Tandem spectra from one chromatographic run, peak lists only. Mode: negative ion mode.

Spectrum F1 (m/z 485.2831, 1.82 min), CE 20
mz	relative abundance %
132.8618	1
264.9978	1
280.1045	2
280.1253	1
280.8506	1
281.1431	1
331.8976	1
368.1579	1
409.2126	2
413.1847	1
421.3059	1
426.2005	1
426.2285	1
428.2148	2
429.2045	1
453.2182	1
454.2215	1
455.2195	2
469.2574	13
470.2391	8
471.2527	3
485.2769	100

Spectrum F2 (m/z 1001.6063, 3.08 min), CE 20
mz	relative abundance %
121.1003	5
279.2289	9
281.2444	6
293.2199	29
293.2343	10
295.2220	21
324.0910	11
397.1313	31
403.2217	7
419.1257	5
459.4324	25
675.3455	21
677.3694	7
691.3252	10
793.5330	7
890.5970	6
911.4846	6
932.5842	5
932.6376	5
936.3382	7
954.6311	9
955.5718	100
956.5278	7
956.6042	38
957.6178	9
992.5851	9
996.5869	4
1001.6123	29

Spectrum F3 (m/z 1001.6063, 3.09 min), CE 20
mz	relative abundance %
180.0829	12
194.0515	12
230.2832	19
279.2328	27
290.9842	20
294.2062	11
295.2285	19
296.2288	40
309.2200	34
455.2876	22
491.0869	13
564.2625	12
673.3388	17
674.3445	40
675.3322	23
675.3694	17
691.3643	11
730.3084	13
954.5914	54
955.6396	100
956.5974	17

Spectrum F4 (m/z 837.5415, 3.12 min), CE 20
mz	relative abundance %
121.9525	8
123.1079	14
124.8292	8
130.1043	73
193.8621	8
224.0718	8
235.0796	8
275.1991	23
277.2109	22
277.2261	36
279.2329	100
280.2280	14
281.2284	17
291.1848	8
293.2232	54
294.2098	15
295.2305	55
321.6939	17
513.3013	9
515.3174	8
527.2838	9
555.4324	14
558.4392	11
780.5107	11
790.5731	9
791.5227	12
792.5192	23

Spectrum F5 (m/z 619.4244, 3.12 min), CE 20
mz	relative abundance %
220.2073	65
305.1756	100
322.7016	51
390.8229	56

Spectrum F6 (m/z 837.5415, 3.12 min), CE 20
mz	relative abundance %
175.2205	12
253.0906	7
254.0921	10
270.8752	21
278.2229	11
279.2336	100
291.1978	9
293.2194	22
295.2282	24
327.1003	10
487.1688	14
514.3088	7
713.6509	10
780.5282	7
791.5491	17
794.5536	11
802.3645	7

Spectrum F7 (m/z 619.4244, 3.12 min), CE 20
mz	relative abundance %
113.0412	100
291.5459	64
291.6996	76
479.7901	64

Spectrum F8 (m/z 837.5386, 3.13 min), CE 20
mz	relative abundance %
108.8823	11
161.0473	11
220.0520	11
235.0801	56
253.0935	9
254.9303	9
275.1972	35
277.2161	47
279.2252	26
279.2435	22
293.2038	100
295.2351	58
296.2315	8
326.3191	8
511.3109	9
513.3139	12
514.3049	10
515.3204	27
517.3129	28
529.3116	35
529.6980	21
555.4348	20
758.4963	9
791.5442	27
794.5334	12

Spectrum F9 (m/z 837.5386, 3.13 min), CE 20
mz	relative abundance %
143.9701	19
156.0113	22
172.1018	18
227.9604	21
235.1632	33
255.0815	16
275.2026	25
278.2255	51
279.2242	94
291.2096	15
293.2154	100
337.2304	29
337.2952	22
340.7081	21
378.1082	17
504.2734	17
556.4550	18
560.1738	39
774.5483	33
778.5190	20
780.5159	21
791.5492	43

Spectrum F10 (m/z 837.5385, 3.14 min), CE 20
mz	relative abundance %
113.1002	53
133.0576	29
190.8534	10
253.0878	13
275.1927	22
279.2336	100
280.2197	64
280.2413	10
281.2514	18
293.2017	35
293.2255	14
293.2476	11
515.3342	20
529.3264	30
755.5477	14
756.5056	14
778.5643	9
780.5773	11
789.1523	12
790.5502	10
791.5482	26
792.5605	17
794.5568	29
807.5445	25
812.4616	27
817.5582	18
830.5731	11
837.5428	16

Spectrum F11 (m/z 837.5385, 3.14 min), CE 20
mz	relative abundance %
183.1330	22
197.8028	19
231.2070	13
277.2176	38
279.2348	100
280.2270	13
293.2011	19
294.2226	22
295.2329	10
514.3082	53
529.3111	18
541.3301	10
749.0989	23
780.5480	39
792.5236	21

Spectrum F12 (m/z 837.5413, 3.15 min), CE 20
mz	relative abundance %
173.1191	4
208.9318	8
223.1269	3
274.9464	9
275.2133	5
277.2222	21
278.2227	15
279.2337	100
280.2324	6
281.2611	4
291.2002	7
291.2179	5
293.2079	13
294.2049	4
307.2373	8
515.3214	7
529.3007	7
561.3023	6
601.9319	7
725.4476	12
773.5359	3
778.5050	3
780.5049	4
791.5508	9
793.5173	5
794.5356	3
835.5504	17

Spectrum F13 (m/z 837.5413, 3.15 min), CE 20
mz	relative abundance %
154.8968	13
176.8342	13
224.0540	17
235.0773	11
253.1019	53
257.1871	11
277.2169	41
278.2172	20
279.2359	100
280.2321	19
295.2409	12
296.2397	11
310.7067	16
621.8556	13
778.5169	51
780.5241	43
787.8475	12
791.3403	13

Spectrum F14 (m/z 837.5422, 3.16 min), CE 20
mz	relative abundance %
118.9682	15
161.0426	16
196.1562	8
206.0637	14
255.2318	9
277.2137	45
278.2089	24
279.2183	56
279.2360	100
293.2136	25
295.2355	15
515.3255	8
697.4203	17
699.4377	16
749.2601	12
755.5153	8
755.5812	13
774.5354	8
780.5041	14
788.5110	14
791.5525	12
792.5455	54
802.4919	8
806.7725	8
822.5444	8
830.5093	8
832.5353	8
835.5552	8

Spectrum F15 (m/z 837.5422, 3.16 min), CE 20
mz	relative abundance %
100.8601	23
139.8315	11
235.0626	10
235.0965	14
249.2333	13
253.0892	11
255.2321	22
279.2372	100
280.2393	10
293.2153	10
296.2315	12
322.8021	11
418.1656	11
511.4417	25
707.0079	24
780.5078	10
791.5518	17

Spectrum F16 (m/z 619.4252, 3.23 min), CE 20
mz	relative abundance %
248.0614	80
256.1459	100
591.3616	72

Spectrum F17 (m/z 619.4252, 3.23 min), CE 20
mz	relative abundance %
138.5996	100
198.5389	14
268.9606	17
322.7064	11
487.3987	19

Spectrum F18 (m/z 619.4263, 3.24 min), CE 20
mz	relative abundance %
156.4432	96
181.9341	70
199.5743	89
219.4368	100

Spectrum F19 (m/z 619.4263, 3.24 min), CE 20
mz	relative abundance %
101.5496	65
107.6131	87
196.0976	58
344.1076	61
348.0599	100

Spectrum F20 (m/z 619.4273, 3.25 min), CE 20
mz	relative abundance %
120.0977	100
121.9845	77
262.3157	71
517.2040	58
566.6706	65

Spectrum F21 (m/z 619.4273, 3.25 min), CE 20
mz	relative abundance %
117.3590	77
131.3413	77
132.5333	81
180.8302	100

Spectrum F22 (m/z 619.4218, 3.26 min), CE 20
mz	relative abundance %
140.2230	24
162.4763	14
165.2165	12
177.4902	11
195.1740	100

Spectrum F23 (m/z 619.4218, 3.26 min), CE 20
mz	relative abundance %
107.9291	100

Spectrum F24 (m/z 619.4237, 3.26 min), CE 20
mz	relative abundance %
104.9041	20
105.3823	22
121.4428	100
138.0212	16
490.3898	16

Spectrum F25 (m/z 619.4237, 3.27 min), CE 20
mz	relative abundance %
101.5212	86
120.2255	100
454.3438	100

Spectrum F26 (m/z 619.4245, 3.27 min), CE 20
mz	relative abundance %
178.0357	46
178.8395	100
226.1608	35
374.3469	26

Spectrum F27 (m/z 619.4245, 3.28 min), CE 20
mz	relative abundance %
158.3099	78
494.9792	100

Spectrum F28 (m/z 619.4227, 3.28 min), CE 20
mz	relative abundance %
106.9186	38
295.1953	47
333.1287	35
361.6875	41
574.4308	100

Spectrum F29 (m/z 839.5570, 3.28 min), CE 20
mz	relative abundance %
104.9383	11
195.1361	66
231.9899	13
235.0815	10
275.2015	35
279.2314	100
279.2520	40
280.2317	47
294.2151	15
295.2274	71
296.2361	24
513.3064	20
517.3373	13
642.3079	13
748.3206	14
759.2854	10
780.5569	47
781.5331	18
782.5248	19
795.5322	16

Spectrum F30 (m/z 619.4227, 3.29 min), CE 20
mz	relative abundance %
178.8400	100

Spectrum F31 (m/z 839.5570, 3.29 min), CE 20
mz	relative abundance %
195.1412	35
196.0424	15
277.2120	25
278.2314	17
279.2030	14
279.2283	57
280.2076	22
281.2337	13
293.2038	24
294.2315	98
295.2316	100
310.0422	31
506.4319	18
515.3211	35
531.3343	12
553.7467	18
635.2885	13
752.4241	12
759.5686	11
780.5047	18
781.5266	13
782.5343	12
794.5364	13
795.4787	16
839.5638	29

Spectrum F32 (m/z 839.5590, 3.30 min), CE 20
mz	relative abundance %
145.0516	13
170.9711	13
171.1025	17
207.0068	17
253.0930	23
269.0160	18
276.0553	10
277.2170	26
279.2359	100
279.9641	11
280.2365	38
281.2478	33
293.2163	49
295.2183	81
295.2330	38
296.2285	39
405.9205	39
513.3245	26
515.3138	15
537.3124	20
558.4690	32
569.2457	10
792.1606	59
793.5499	98
809.4820	10
809.5342	22
829.5470	33
839.5535	15

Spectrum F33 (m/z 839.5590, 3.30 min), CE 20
mz	relative abundance %
143.1482	12
208.9527	58
235.0731	14
253.0980	58
279.1931	14
279.2304	100
281.2487	33
293.2142	11
295.2273	39
295.2521	14
488.2153	12
728.5706	33
780.5205	14
782.4551	12
786.5397	12
793.5930	40
794.5500	11

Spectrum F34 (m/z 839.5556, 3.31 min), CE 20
mz	relative abundance %
161.0423	9
175.7997	12
187.8775	9
224.0718	8
235.1010	7
277.2252	41
279.2303	100
279.2594	12
280.2365	54
281.2588	19
291.1986	7
293.2083	65
294.2097	19
295.2189	9
295.2368	36
296.1409	7
296.2241	18
410.2531	9
505.7088	10
511.2977	11
515.3167	11
516.3281	13
531.2975	35
557.4667	17
779.4866	18
785.5651	7
793.5520	9
793.5762	21

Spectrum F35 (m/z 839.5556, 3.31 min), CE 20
mz	relative abundance %
196.1483	17
235.1824	16
236.0900	15
253.0921	11
277.2172	12
279.2309	71
281.2614	18
283.2531	18
289.9172	12
293.2182	23
295.2329	100
296.2358	21
457.2231	11
513.3055	9
530.3171	28
780.5239	13
781.4938	8
782.4769	9
793.5524	9

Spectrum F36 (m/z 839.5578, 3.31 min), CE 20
mz	relative abundance %
162.0373	9
179.0580	9
235.0859	13
277.2141	11
279.2334	96
281.2484	22
282.2314	8
283.2663	9
293.2050	62
293.2227	100
294.2027	8
295.2085	63
295.2318	52
297.2417	9
310.2854	16
472.1239	8
511.2995	36
513.3268	13
515.2261	11
515.3126	48
517.3387	14
711.5116	18
782.5554	12
793.5376	31
793.6144	23
794.5545	20
829.5255	23
835.5743	15

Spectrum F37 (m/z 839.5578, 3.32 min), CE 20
mz	relative abundance %
171.0996	7
180.8390	8
235.0791	40
253.1050	11
275.2023	12
279.2310	73
280.2430	39
281.2487	69
293.2133	26
295.2221	100
296.2345	10
351.2022	7
513.3309	12
514.3071	14
531.3101	10
596.3895	7
781.5184	9
783.3612	7
793.5613	46
793.9597	8

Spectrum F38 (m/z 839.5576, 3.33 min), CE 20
mz	relative abundance %
241.0130	25
253.0941	54
277.2034	15
279.2280	100
279.2451	62
280.2332	37
281.2539	98
293.1866	13
293.2173	48
294.2131	11
294.2394	18
295.2302	89
296.0214	13
296.2307	19
297.0090	12
398.1323	14
515.2653	14
515.3254	41
793.5703	14
794.5500	13

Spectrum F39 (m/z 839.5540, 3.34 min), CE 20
mz	relative abundance %
123.1219	12
125.0216	17
146.0558	8
148.9929	8
152.9897	15
157.0472	14
183.1468	15
196.0394	24
224.9978	15
226.0132	11
279.2015	13
279.2307	59
281.2510	42
283.0577	10
293.2182	54
295.2109	11
295.2274	30
505.0889	15
511.3015	32
514.8253	21
559.2315	12
559.2690	15
561.2477	10
632.2816	9
725.9015	13
778.5189	13
782.5452	23
794.5397	100

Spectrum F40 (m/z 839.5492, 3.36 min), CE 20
mz	relative abundance %
121.0953	8
148.9936	12
197.0214	10
206.9963	13
224.1277	16
225.0073	100
226.0217	13
227.0043	10
277.2177	9
279.2325	36
281.2455	22
281.2697	6
282.2442	23
293.2166	6
307.2228	17
398.1206	13
489.9784	7
509.9724	12
559.2537	43
559.5161	8
561.2677	44
708.7993	6
730.3134	6
766.5168	7
774.4419	15
782.5468	8

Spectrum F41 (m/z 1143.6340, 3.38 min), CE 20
mz	relative abundance %
143.0306	18
143.0393	19
166.9473	10
167.0340	9
179.0580	13
229.9908	17
235.0906	38
361.1115	13
397.1244	21
398.1205	15
541.1686	41
542.1718	64
559.1943	82
560.1886	22
644.3337	13
659.3521	14
675.3767	21
675.6032	11
819.3922	78
837.4359	37
838.4088	10
839.4312	18
1076.1025	19
1097.6172	86
1098.6173	100
1099.6326	11
1107.8619	22

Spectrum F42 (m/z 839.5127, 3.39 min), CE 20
mz	relative abundance %
125.0213	13
148.9949	12
164.9874	50
188.9667	11
206.9942	15
225.0049	100
253.1022	11
275.2080	13
279.2411	11
281.2448	39
287.9005	7
293.2158	40
295.2213	10
296.2256	8
299.0492	8
339.3155	11
349.8908	11
381.9111	24
511.2813	7
517.3447	8
559.2586	29
560.2603	13
562.1820	19
563.2734	10
664.2094	7
737.4539	9
756.5236	13
782.5457	47

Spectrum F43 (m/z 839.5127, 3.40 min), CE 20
mz	relative abundance %
125.0257	1
145.0543	1
148.9704	1
148.9931	1
164.9861	1
207.0016	2
225.0038	7
225.0151	3
243.0239	1
279.2271	1
281.2504	2
293.2102	4
293.2344	1
293.3581	1
492.5117	1
507.8474	1
559.2579	1
560.2758	1
561.2854	1
562.2892	1
719.0530	1
782.5623	3
839.5024	100

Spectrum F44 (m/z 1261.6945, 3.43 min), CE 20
mz	relative abundance %
143.0303	6
161.0460	3
179.0511	6
323.0966	3
383.1242	3
384.1084	3
397.1312	11
398.1358	3
415.1430	4
541.1812	5
559.1853	10
577.1909	4
577.2299	4
703.2320	53
704.1995	5
704.2489	8
721.2445	60
722.2392	6
739.2524	9
981.4543	30
982.4540	13
983.4700	32
984.4729	11
999.4832	10
1000.4733	6
1001.4855	12
1002.4970	6
1261.7006	100

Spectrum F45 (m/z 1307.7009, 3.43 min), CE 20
mz	relative abundance %
397.1335	11
415.1457	25
559.2024	48
703.2381	45
704.2657	27
721.2413	18
983.4866	25
999.4481	32
1003.3564	15
1144.6848	13
1216.8497	25
1261.6841	100
1261.9473	80
1262.0446	13
1262.6874	31
1263.7223	38

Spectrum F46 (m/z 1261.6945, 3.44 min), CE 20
mz	relative abundance %
101.0216	4
161.0424	3
179.0569	4
383.1205	10
397.1370	8
415.1411	6
483.2718	4
485.1392	3
541.1882	5
559.1826	13
560.2227	3
703.2357	41
704.2440	15
721.2425	46
722.2484	13
739.2595	15
981.4561	22
982.4753	8
983.4792	31
984.4826	13
999.4724	14
1000.4471	5
1000.4918	3
1001.4885	13
1002.4444	3
1002.5275	4
1136.8013	2
1261.6963	100

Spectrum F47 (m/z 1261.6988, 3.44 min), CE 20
mz	relative abundance %
101.0274	4
161.0494	4
179.0543	8
221.0634	3
383.1206	10
397.1332	10
415.1492	5
523.1698	3
541.1780	10
559.1843	12
577.2004	4
578.5084	3
641.2415	6
703.2258	41
704.2312	13
721.2411	72
722.2477	14
739.2554	16
981.4485	20
982.4543	7
983.4771	34
984.4713	10
999.4656	11
1000.4460	3
1001.4922	12
1002.4951	6
1144.1884	5
1261.6949	100

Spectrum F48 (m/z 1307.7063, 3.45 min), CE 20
mz	relative abundance %
145.8659	24
176.8401	18
221.0596	13
251.7838	19
381.1578	11
460.7582	11
559.2084	32
721.2467	21
739.2540	21
807.3842	10
981.4569	19
983.4886	10
999.4573	14
1001.4897	14
1148.4744	16
1178.9639	61
1200.5083	12
1205.7408	14
1261.7214	100
1262.7013	26
1263.7189	24
1290.8391	15

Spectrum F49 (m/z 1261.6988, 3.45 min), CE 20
mz	relative abundance %
161.0442	4
179.0528	6
323.1086	3
365.1072	5
397.1316	9
415.1435	5
467.1435	3
541.1900	3
545.1783	8
559.1970	15
577.2053	3
703.2372	41
704.2416	10
705.2236	4
721.2432	42
722.2418	10
739.2644	9
839.4522	6
981.4695	26
983.4739	34
984.4716	9
999.4827	16
999.5240	4
1000.4763	5
1001.4952	17
1002.4633	2
1002.5330	2
1261.6957	100

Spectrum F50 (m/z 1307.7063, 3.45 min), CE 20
mz	relative abundance %
240.0675	18
358.8633	24
415.1400	16
647.1839	12
677.3711	19
703.2535	18
739.2272	13
1001.4813	17
1003.4605	15
1185.4414	14
1261.6094	34
1261.6874	100
1262.7152	40
1262.7924	13
1284.1516	79

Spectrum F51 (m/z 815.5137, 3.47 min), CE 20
mz	relative abundance %
113.0066	8
134.9723	16
152.9891	11
164.9847	44
206.9998	12
225.0070	100
226.0086	12
227.0064	8
255.2329	29
256.2286	15
293.2172	6
294.0925	8
295.2312	35
306.2603	9
414.8984	8
422.1530	12
438.7267	33
537.2827	48
556.3049	8
559.2667	44
560.2677	23
561.2465	12
795.5709	12
812.5644	14

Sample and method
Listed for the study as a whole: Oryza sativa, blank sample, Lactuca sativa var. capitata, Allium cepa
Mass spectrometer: Waters Xevo G2 Q-Tof
Sample: tissue: fruit storage parenchyma(fruit flesh); organism: Cucurbita maxima
Dataset: Food lipidomics for 155 agricultural plant products
Repository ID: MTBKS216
